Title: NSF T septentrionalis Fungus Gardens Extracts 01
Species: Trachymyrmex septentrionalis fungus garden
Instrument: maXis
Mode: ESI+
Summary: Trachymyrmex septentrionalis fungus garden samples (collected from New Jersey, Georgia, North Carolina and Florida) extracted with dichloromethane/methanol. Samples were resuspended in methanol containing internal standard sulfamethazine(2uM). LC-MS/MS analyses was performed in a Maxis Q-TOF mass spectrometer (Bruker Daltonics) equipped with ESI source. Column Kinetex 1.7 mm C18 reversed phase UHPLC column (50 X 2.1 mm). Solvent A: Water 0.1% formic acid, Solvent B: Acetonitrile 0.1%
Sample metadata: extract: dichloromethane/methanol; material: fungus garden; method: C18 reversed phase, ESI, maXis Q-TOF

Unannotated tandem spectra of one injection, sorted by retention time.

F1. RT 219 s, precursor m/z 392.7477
193.1306 98
201.1047 88
212.1552 97
247.1160 71
257.0907 78
294.1094 70
302.9734 100
304.1303 94
327.1422 70
329.2057 74
348.2044 88
365.1960 85
376.2064 84
391.2133 96

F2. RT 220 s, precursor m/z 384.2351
178.1166 7
183.1498 56
184.1519 18
198.1257 5
203.1160 5
205.1310 100
228.1117 5
230.1083 6
237.0916 5
239.1017 4
275.1263 5
367.2237 12
368.2345 5
376.2211 6

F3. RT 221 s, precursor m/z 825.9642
327.1931 7
449.9976 7
502.1131 7
590.0340 9
626.2432 9
657.1191 7
687.1343 7
696.2004 9
702.8395 8
707.2304 8
755.1665 7
822.0060 14
823.0318 8
825.9652 100

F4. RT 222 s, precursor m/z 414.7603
180.1241 77
211.0715 63
213.0718 100
233.0853 71
234.0729 59
242.0665 91
261.1016 64
296.1588 93
299.1437 99
303.1439 98
311.1592 63
322.0824 74
343.6878 65
347.1745 71

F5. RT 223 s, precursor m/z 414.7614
177.1157 100
235.1281 54
251.1072 37
251.2720 33
298.0710 32
298.9151 37
313.2920 34
316.1211 34
331.1556 42
337.1979 33
381.6891 45
386.1979 34
399.0837 32
413.1975 33

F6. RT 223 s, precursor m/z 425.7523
184.1251 53
189.0428 70
240.1033 67
243.1276 85
277.0947 56
299.2401 49
322.1361 50
324.2216 65
326.1640 56
337.1698 51
350.1818 50
403.2096 100
403.7168 66
419.2227 97

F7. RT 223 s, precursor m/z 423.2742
200.1290 64
211.0633 91
218.1036 93
233.0703 74
240.1224 100
250.1049 63
270.0415 73
274.0852 67
284.0824 58
293.1392 72
307.0402 60
365.1721 57
389.2789 78
421.2711 60

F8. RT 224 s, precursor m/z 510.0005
212.0400 42
278.1679 37
279.2002 37
292.1479 42
311.0600 41
329.1843 29
368.4305 48
386.4746 57
386.9981 51
404.4940 33
424.4783 100
433.9047 30
442.4885 72
498.4987 57

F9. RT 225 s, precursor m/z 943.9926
333.0558 5
439.3679 4
442.4830 7
508.0215 4
601.1771 5
605.0466 4
623.0649 4
628.3452 5
653.0737 5
673.1360 4
784.1581 5
790.3798 4
902.0041 12
943.9882 100

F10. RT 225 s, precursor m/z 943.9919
332.1586 7
395.4854 7
448.9936 6
489.4871 6
510.0248 6
523.1181 7
610.9083 7
640.0115 7
689.6705 6
766.0079 8
894.4868 7
902.0275 15
917.9127 7
943.9935 100

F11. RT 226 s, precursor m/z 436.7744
177.1093 45
197.1284 61
231.9598 59
238.0362 67
238.9505 55
280.9109 58
295.1432 60
341.1335 91
361.1785 45
363.1253 52
381.0831 51
393.2120 100
406.1176 46
435.2617 56

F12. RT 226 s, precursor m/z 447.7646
184.1148 57
218.1163 61
221.1336 78
240.1035 70
275.1310 58
293.1250 57
322.1259 60
350.6791 71
354.1815 65
365.1528 81
381.2158 63
425.2211 100
425.7318 57
426.2382 92

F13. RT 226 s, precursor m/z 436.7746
211.0377 68
229.1601 52
246.9958 48
259.1089 49
280.1179 100
296.1986 60
322.1795 50
329.9624 74
331.2155 67
334.8431 67
359.0207 50
370.1809 56
403.1969 50
435.1415 67

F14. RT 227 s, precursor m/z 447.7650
202.1134 73
203.0646 64
215.0493 65
277.0984 64
347.1478 86
360.0811 62
384.6561 73
393.0881 68
400.2567 63
421.7448 80
425.2251 100
427.2133 66
445.2008 77
446.2281 63

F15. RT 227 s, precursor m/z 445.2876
177.1057 47
196.0853 89
214.9226 55
243.1362 38
245.0412 40
251.0815 64
265.1765 42
303.1091 100
322.9907 44
333.0807 74
394.7087 60
418.2565 65
426.2068 64
443.2545 45

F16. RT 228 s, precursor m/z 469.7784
166.0886 58
188.1051 56
239.1560 67
240.1175 72
255.0976 68
272.1910 100
284.1316 69
331.1856 70
349.1686 67
360.2710 80
375.2024 78
391.1971 97
408.0027 56
451.1153 58

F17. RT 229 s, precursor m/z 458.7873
191.1055 89
197.1212 95
203.9512 93
222.1177 88
256.9201 86
267.0547 97
281.9978 95
331.1941 84
341.0657 92
341.1308 83
344.9079 88
364.9367 85
375.1977 100
425.1034 96

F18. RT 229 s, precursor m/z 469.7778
201.1222 44
238.0939 44
246.9996 47
255.0769 51
258.9307 53
298.0876 50
322.1463 59
343.1096 57
357.2501 60
378.1783 43
413.1677 70
423.1750 43
435.2220 47
447.2406 100

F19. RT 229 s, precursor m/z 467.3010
217.1009 34
219.1077 45
239.1425 38
247.0833 31
267.1593 29
274.8792 30
274.9023 48
306.9727 30
316.9958 34
319.0526 29
375.1989 41
424.0984 35
447.2320 100
449.0586 34

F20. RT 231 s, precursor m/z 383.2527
210.1302 13
215.0746 13
215.1476 10
219.0780 12
230.0808 11
235.1078 11
239.1705 10
250.1205 10
275.0903 10
280.1217 10
299.1400 9
320.2244 100
322.1757 12
383.2500 26

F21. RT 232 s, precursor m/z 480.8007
177.1145 100
189.1179 81
201.0543 71
272.0805 78
283.1993 75
293.1562 68
298.1084 75
311.1469 69
325.0336 82
331.1777 83
341.1892 71
353.0659 73
385.9570 87
390.6992 78

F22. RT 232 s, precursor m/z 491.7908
208.8565 72
216.1209 67
229.1509 84
258.1100 64
267.1469 67
331.1785 100
349.1291 62
351.0602 78
364.3932 66
364.9949 76
381.7019 71
419.2335 65
428.7657 82
431.2573 74

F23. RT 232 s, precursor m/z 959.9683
175.0339 21
287.1504 13
314.1629 10
480.4853 18
501.1772 13
551.3204 11
596.8273 14
717.2195 12
730.7355 11
745.3248 11
756.6595 11
788.4157 15
789.9927 10
957.9863 100

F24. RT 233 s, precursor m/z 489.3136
213.1218 76
225.0677 63
239.1477 69
251.1143 74
261.0471 67
261.1231 71
273.1569 64
315.8416 64
322.1381 86
327.2082 100
333.1315 64
392.4332 71
424.4679 66
444.1663 73

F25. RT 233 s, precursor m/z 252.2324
172.0735 69
199.0815 42
201.0518 47
202.0491 82
209.0946 67
209.1320 100
213.0566 62
217.0752 56
227.0686 60
228.1083 37

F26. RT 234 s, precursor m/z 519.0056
366.7906 5
395.4883 8
424.4723 4
508.0288 5
516.2846 100
516.7811 50
517.2904 18

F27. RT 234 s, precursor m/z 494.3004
218.0561 55
297.2446 44
325.1125 54
348.0660 57
363.7198 74
367.0396 46
369.1186 60
385.1660 71
421.2391 67
447.2282 49
460.5086 48
488.1790 53
491.2687 49
491.7590 100

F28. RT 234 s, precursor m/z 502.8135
221.1372 89
222.0583 89
222.1416 66
239.1631 68
240.1526 67
254.1193 72
282.2030 89
298.0775 69
319.1257 86
355.2088 80
376.2184 80
377.0292 100
447.0987 79
468.1661 82

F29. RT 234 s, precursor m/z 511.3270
196.9238 51
224.0187 53
244.1218 54
263.1493 70
305.2336 56
321.9680 51
339.9807 60
386.4749 49
406.2088 64
424.4655 63
433.9517 100
451.4844 49
480.2520 55
481.4909 59

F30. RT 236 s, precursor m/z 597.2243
302.1449 23
380.1270 23
398.1391 25
416.1523 23
434.1624 19
450.1490 30
451.1583 22
453.2045 19
468.1717 22
497.2113 36
515.2220 28
553.2397 32
564.2802 15
597.2236 100

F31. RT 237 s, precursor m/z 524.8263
194.0376 66
219.0589 70
221.1346 67
233.0712 70
261.1293 66
303.0733 76
312.1893 100
345.1174 96
351.1746 78
387.8971 68
419.2552 71
424.4679 79
478.2345 67
509.8957 81

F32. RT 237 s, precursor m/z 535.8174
197.1050 20
221.1407 53
229.1521 39
241.0536 24
263.1271 27
326.2079 100
328.6704 21
328.6995 21
379.9773 26
394.6511 20
400.9977 22
464.9380 20
513.2666 38
523.2891 19

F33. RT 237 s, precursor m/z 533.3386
177.1137 100
188.1028 59
210.1264 63
219.1136 55
221.1370 68
263.1437 60
265.1681 60
287.1857 66
303.1324 58
305.9152 53
326.2146 72
377.9738 66
442.4796 54
480.4978 54

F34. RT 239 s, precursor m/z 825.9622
268.1591 4
306.0802 6
309.1087 5
383.0636 6
397.1117 5
426.9893 4
550.7554 6
619.2021 6
621.0645 6
626.0198 5
654.6677 4
725.1943 5
824.3318 5
825.9658 100

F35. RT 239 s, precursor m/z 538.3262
229.1537 55
230.1594 5
326.2073 100
327.2092 21

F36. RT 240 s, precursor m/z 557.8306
177.1113 5
195.1113 5
229.1521 6
263.1390 39
264.1438 8
297.1436 6
326.2010 5
328.6653 4
348.1885 11
360.1924 100
361.1960 18
389.8993 5
461.2768 12
525.2908 5

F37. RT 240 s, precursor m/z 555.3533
188.0992 14
221.1396 21
229.1635 15
263.1402 25
325.9417 16
326.2010 39
360.1905 100
387.8900 14
390.8960 20
391.1635 17
406.9156 19
463.2433 14
473.2870 16
479.2510 16

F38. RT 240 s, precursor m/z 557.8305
212.1307 6
263.1380 42
264.1386 8
326.2064 18
348.1903 9
348.2336 5
360.1904 100
361.1968 16
362.1946 5
413.8293 5
448.2070 13
461.2693 30
519.9597 5
535.7828 10

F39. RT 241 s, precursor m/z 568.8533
174.8529 91
283.1753 100
327.0950 82
327.2033 94
364.1020 87
385.0593 77
391.9435 78
392.1933 96
408.0468 79
412.6753 84
451.4897 93
470.0164 79
482.5642 78
560.3365 81

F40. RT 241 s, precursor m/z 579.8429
221.1412 26
262.1242 13
354.0940 11
370.1894 11
382.1666 11
477.2474 12
483.2457 13
495.2483 18
509.8931 12
525.2966 13
531.2488 24
553.3105 14
577.2538 100
578.2573 42

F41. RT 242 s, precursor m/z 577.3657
275.0825 34
305.1540 36
344.8001 36
382.1707 100
386.9817 37
387.1299 33
400.1417 35
441.3400 34
464.1594 97
465.1715 50
470.7126 71
482.1806 48
495.2494 46
513.2326 45

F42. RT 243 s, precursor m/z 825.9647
326.2023 5
482.4357 7
494.1512 8
552.8552 6
597.2333 6
598.3945 5
599.2256 9
619.2847 6
621.2379 7
697.3765 7
710.1595 6
822.0039 19
824.0289 6
825.9639 100

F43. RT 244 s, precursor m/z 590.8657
177.1115 100
199.1233 47
259.8825 45
281.9519 45
324.2191 60
334.8656 45
335.1785 44
343.1743 58
354.0655 47
374.9283 55
411.0775 50
436.0910 63
515.0594 52
553.6249 50

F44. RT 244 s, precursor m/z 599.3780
166.0924 100
199.1232 41
222.1460 43
265.1604 43
281.1443 56
287.1469 43
309.1989 44
334.1825 41
359.9334 41
417.0729 53
435.2097 44
440.4922 42
542.3010 43
564.2724 50

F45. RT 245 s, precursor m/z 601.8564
231.1538 78
347.1660 70
351.2486 72
353.2158 63
359.0953 85
396.0750 81
437.2295 67
439.0371 82
454.2557 68
478.8302 68
497.8900 73
552.3273 74
566.5590 100
580.9755 84

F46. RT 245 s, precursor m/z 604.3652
177.1129 71
195.1169 53
221.0970 54
256.0828 63
305.1331 51
317.1147 62
347.1297 49
350.1188 55
429.2254 65
470.8754 62
489.1198 57
601.3285 76
601.8214 100
602.3129 55

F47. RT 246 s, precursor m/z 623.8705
177.1101 19
178.9137 13
188.0994 16
190.1222 17
305.1612 13
327.2086 13
331.1644 13
422.2528 19
425.0136 13
431.2238 13
502.8864 18
551.2897 17
622.0208 100
622.1035 16

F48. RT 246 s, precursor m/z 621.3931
177.1079 78
188.1069 100
232.0643 99
287.1497 85
317.1736 73
420.9284 73
437.1382 62
446.1366 71
483.1945 60
507.2944 62
547.3810 62
551.3002 62
591.0341 67
617.3679 72

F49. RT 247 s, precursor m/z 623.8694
166.0821 10
177.1125 10
188.1006 11
280.9266 9
283.2130 10
287.1418 10
321.1432 10
414.9290 13
517.0476 9
528.1722 9
540.0024 10
552.8378 10
554.4666 9
622.0252 100

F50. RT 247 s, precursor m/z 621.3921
177.1097 100
219.1217 62
249.1219 71
326.2130 94
375.2048 56
419.2474 81
482.5774 57
486.8587 54
499.0084 52
501.1606 62
528.9703 58
541.0085 67
541.2313 56
567.2860 68

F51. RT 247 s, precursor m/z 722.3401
213.0067 14
217.1356 100
218.1373 29
244.1324 13
245.1267 69
246.1303 19
261.1223 21
263.1391 50
360.1935 38
363.1484 47
380.1894 16
407.2259 13
460.2182 20
543.0099 18

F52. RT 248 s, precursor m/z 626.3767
217.1161 58
223.1547 61
244.1333 60
281.1726 61
287.0810 56
344.1146 58
420.2105 68
444.6624 97
446.1518 77
454.7038 77
498.2560 70
547.5079 64
623.3613 62
623.8322 100

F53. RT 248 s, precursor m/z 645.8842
272.8593 81
291.0150 77
333.1895 78
358.0924 68
366.3721 69
389.4467 80
452.0905 77
480.4801 100
481.7548 75
484.7328 76
524.9256 81
556.9539 72
557.0644 85
569.3361 77

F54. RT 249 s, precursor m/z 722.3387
184.0123 12
217.1351 72
245.1268 100
246.1266 12
263.1334 24
342.0363 10
360.1895 41
361.1936 18
363.1507 45
364.1588 18
368.1518 11
374.0727 11
460.2038 16
719.3811 10

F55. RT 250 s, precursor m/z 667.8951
168.1100 63
221.1376 92
360.2170 50
373.1607 53
388.1173 51
427.0270 47
454.1376 62
460.3043 69
482.8588 51
489.7972 100
525.2955 65
536.7974 46
557.2898 61
567.1910 48

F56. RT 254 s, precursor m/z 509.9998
233.0762 61
293.1609 56
321.9707 56
368.9639 51
400.8979 54
414.4799 58
414.8228 53
424.4717 55
426.4763 56
441.4803 63
442.4841 62
451.1611 58
451.4934 100
453.9508 50

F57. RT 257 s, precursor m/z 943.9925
202.0146 6
377.4639 6
424.9725 5
451.4843 8
457.9307 8
498.4996 6
507.4915 11
566.8461 6
707.4128 7
769.9824 6
812.3116 8
815.3058 6
920.2961 6
943.9933 100

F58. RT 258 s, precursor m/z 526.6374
175.0838 49
188.1010 37
277.8805 35
308.9532 40
376.2053 47
386.4758 40
437.2312 36
446.2372 36
446.2856 44
466.2515 34
481.2558 40
492.2630 36
507.4944 37
526.6315 100

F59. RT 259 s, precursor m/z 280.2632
175.1563 15
189.1591 13
199.0873 24
205.0443 13
207.9707 14
209.1669 13
222.0180 15
238.2259 17
245.1083 20
250.0139 12
261.1530 16
265.0738 15
269.0736 14
280.2636 100

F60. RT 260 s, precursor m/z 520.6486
177.1160 47
291.0464 40
368.9698 40
386.4726 100
387.4757 35
395.4850 52
402.0620 39
416.0609 37
424.4702 34
424.9674 71
433.4800 51
453.9498 70
489.4768 61
507.5042 51

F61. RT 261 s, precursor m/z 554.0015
196.0806 52
210.1160 100
221.1389 36
221.1822 38
223.1540 40
307.1493 39
331.2297 45
367.1522 39
441.1228 42
477.9932 52
486.9992 42
508.2855 55
523.2802 36
534.3417 49

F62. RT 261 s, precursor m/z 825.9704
185.1285 5
199.0728 5
259.0402 5
283.9619 5
377.2001 6
397.9273 5
419.3373 4
588.0533 4
604.3133 5
609.9317 7
762.7177 7
822.0303 16
824.4564 18
825.9690 100

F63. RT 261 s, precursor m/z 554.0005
183.0627 73
205.1209 68
213.1108 69
218.1032 74
257.0394 74
297.1753 81
299.1188 73
309.0886 82
372.1799 76
386.4759 76
437.2428 87
529.1996 93
539.2222 86
542.5486 100

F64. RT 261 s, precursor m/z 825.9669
242.0648 6
304.9882 6
541.3318 6
603.2958 6
610.2443 6
660.0257 5
670.5779 7
680.2619 5
691.0035 5
693.9360 9
695.3415 5
702.4049 5
824.4661 13
825.9691 100

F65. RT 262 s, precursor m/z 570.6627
166.0905 76
199.0893 75
251.1528 78
283.1774 76
309.1891 73
404.4746 87
450.2584 74
475.9250 82
499.5441 71
524.7192 71
527.1339 79
537.2964 100
550.2845 89
568.7449 72

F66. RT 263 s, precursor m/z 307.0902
182.0850 18
183.0946 15
184.0856 4
184.1043 4
189.1642 4
203.1473 3
205.0565 3
206.0266 3
214.0580 3
218.8798 3
229.1257 4
239.1207 5
305.2903 5
307.0897 100

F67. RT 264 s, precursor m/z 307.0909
172.8971 10
182.0854 29
183.0882 7
184.0986 10
197.1330 13
213.0506 12
214.0827 8
225.1617 7
233.1913 10
234.0408 8
247.0662 10
272.0516 8
288.2341 7
307.0896 100

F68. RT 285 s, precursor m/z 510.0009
184.1276 74
197.9521 65
243.1941 71
368.0612 75
386.9843 72
395.4822 100
410.3174 65
424.4793 96
429.2550 64
442.4876 72
447.3387 78
449.0046 66
451.5123 65
508.2434 66

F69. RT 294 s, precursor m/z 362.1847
185.0122 100
198.0748 10
203.0207 49
221.0345 63
248.1171 63
248.2368 8
251.1257 13
257.1236 47
267.0897 33
285.0623 10
285.1025 62
286.1009 10
303.1093 7
331.0682 8

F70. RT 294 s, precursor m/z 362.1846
185.0142 71
203.0220 100
221.0336 58
222.0447 12
248.1154 89
257.1228 23
267.0899 20
268.0907 16
285.0661 15
285.1027 82
286.1019 14
303.0708 13
324.0700 11
351.1401 11

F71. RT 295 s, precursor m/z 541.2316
197.1750 6
204.0630 6
226.1504 6
233.0654 8
237.1277 6
267.0897 22
285.0997 58
286.1010 7
303.1088 12
313.0956 53
314.0996 16
331.1059 100
331.9713 5
332.1079 19

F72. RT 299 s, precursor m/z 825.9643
251.1191 7
256.1370 7
299.0195 6
307.1389 7
341.6768 6
406.1038 9
481.4485 8
535.9550 8
614.1022 8
695.9578 8
822.0617 7
823.0289 12
824.4547 6
825.9694 100

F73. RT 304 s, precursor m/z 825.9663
287.1029 8
402.9758 7
425.1569 31
426.1629 15
432.9777 6
477.1252 7
508.1689 6
535.2294 6
548.6271 6
649.3619 6
710.0580 12
727.3259 6
760.8184 6
825.9684 100

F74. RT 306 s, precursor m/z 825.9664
254.9818 6
285.1247 6
317.1282 6
389.0473 8
425.1574 33
427.1649 14
474.1136 6
496.5003 7
574.7542 8
601.1360 7
770.8966 6
822.0159 22
823.0712 6
825.9648 100

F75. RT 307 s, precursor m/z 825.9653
227.0247 8
439.2270 8
475.0824 7
493.2334 6
522.0826 8
531.4983 7
544.1489 8
586.9704 7
599.9620 7
616.0664 6
632.0400 6
689.1277 6
822.0109 8
825.9712 100

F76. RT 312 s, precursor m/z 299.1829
193.0641 13
196.1035 15
217.1449 13
220.1729 10
225.0488 7
239.0837 9
240.0795 6
246.9013 10
247.1663 12
257.2484 9
281.0418 6
282.0465 12
282.7996 8
299.1823 100

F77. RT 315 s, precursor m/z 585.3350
216.1211 100
224.0810 14
261.0201 18
263.0659 13
271.2205 13
280.1576 15
332.1999 17
349.1786 13
365.0830 14
371.2241 20
374.2369 24
442.4867 17
481.0786 22
498.4891 20

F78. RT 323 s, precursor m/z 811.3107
280.0454 9
401.1158 9
409.1598 40
425.1344 100
426.1424 17
427.1414 12
442.0432 9
484.1042 11
509.2337 9
581.6927 9
585.8893 10
624.0848 9
677.3749 12
729.9883 10

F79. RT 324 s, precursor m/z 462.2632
185.0504 18
191.0930 18
223.1193 16
241.1217 100
242.1224 22
243.1314 25
245.1254 18
255.2058 17
289.1747 23
297.1872 27
315.1554 14
315.2315 16
389.2436 15
404.2148 15

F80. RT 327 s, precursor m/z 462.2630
185.1357 12
199.1065 11
241.1310 13
252.1277 11
266.1734 13
297.1848 100
298.1897 51
332.2075 12
360.2760 12
362.2794 24
363.2696 22
420.0515 12
428.2971 13
460.1676 14

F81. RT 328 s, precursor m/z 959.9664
267.0887 15
287.0216 14
420.0490 13
471.7043 13
486.8600 12
518.9863 12
594.6233 13
601.7167 12
721.1344 15
772.9340 16
784.0485 13
812.8813 12
847.6660 13
957.9927 100

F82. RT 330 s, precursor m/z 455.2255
202.1040 16
206.1267 16
210.0721 18
213.1008 17
230.1218 14
265.1444 24
285.2648 15
297.0499 22
315.1224 27
340.1936 21
342.9841 24
390.9981 18
436.3300 15
455.2232 100

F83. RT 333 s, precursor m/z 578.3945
176.1109 23
212.9899 16
221.1540 20
225.0970 23
226.1538 68
227.1617 27
239.1021 22
307.0483 19
312.2032 19
353.2451 100
389.1295 20
428.3269 20
474.9395 20
481.7379 17

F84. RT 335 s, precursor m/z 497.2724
217.0909 6
245.1108 12
251.0286 7
252.1376 7
266.1664 6
269.1407 6
286.0572 6
293.1669 6
333.1086 12
351.8805 5
397.2322 8
494.2625 8
495.1969 6
497.2712 100

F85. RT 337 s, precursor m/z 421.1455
175.1191 13
189.0490 51
203.0631 16
204.0706 21
231.0969 40
232.1029 100
246.1156 13
258.8044 12
259.0979 18
267.0326 13
333.0236 13
341.1600 16
357.2159 14
419.2751 12

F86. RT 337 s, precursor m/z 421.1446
189.0518 34
204.0689 12
207.1915 12
214.2528 8
231.0981 23
232.1021 100
234.1110 7
286.1029 13
323.1558 7
331.2186 7
342.1753 13
365.1051 8
419.2147 8
419.2827 12

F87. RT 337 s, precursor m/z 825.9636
219.0658 5
302.1492 4
392.3721 5
476.7538 4
481.9944 5
544.2958 5
599.3710 4
604.5265 4
656.2228 4
660.9144 4
717.0021 4
738.9998 5
822.0212 5
825.9673 100

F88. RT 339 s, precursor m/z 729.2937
195.0571 9
281.0938 9
299.1138 20
308.1012 8
367.1359 26
385.1445 16
453.1670 16
478.1994 11
539.2062 16
557.2117 11
625.2422 16
626.4116 11
643.2612 17
729.2916 100

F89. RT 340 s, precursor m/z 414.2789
237.1272 90
238.1314 17
315.1762 100
316.1830 22

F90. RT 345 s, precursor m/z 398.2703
177.1255 9
186.1048 8
191.1427 11
205.1024 8
228.1590 7
233.1944 7
268.2649 24
269.2933 7
297.1849 9
353.2457 100
354.2504 13
355.2509 10
357.1697 7
381.3378 7

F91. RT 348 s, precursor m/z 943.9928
300.1127 7
368.9715 11
374.1478 6
386.4774 8
395.4861 11
424.4849 14
437.1942 10
494.0537 8
641.0126 7
677.9818 11
690.3743 7
891.9657 8
901.9791 8
943.9940 100
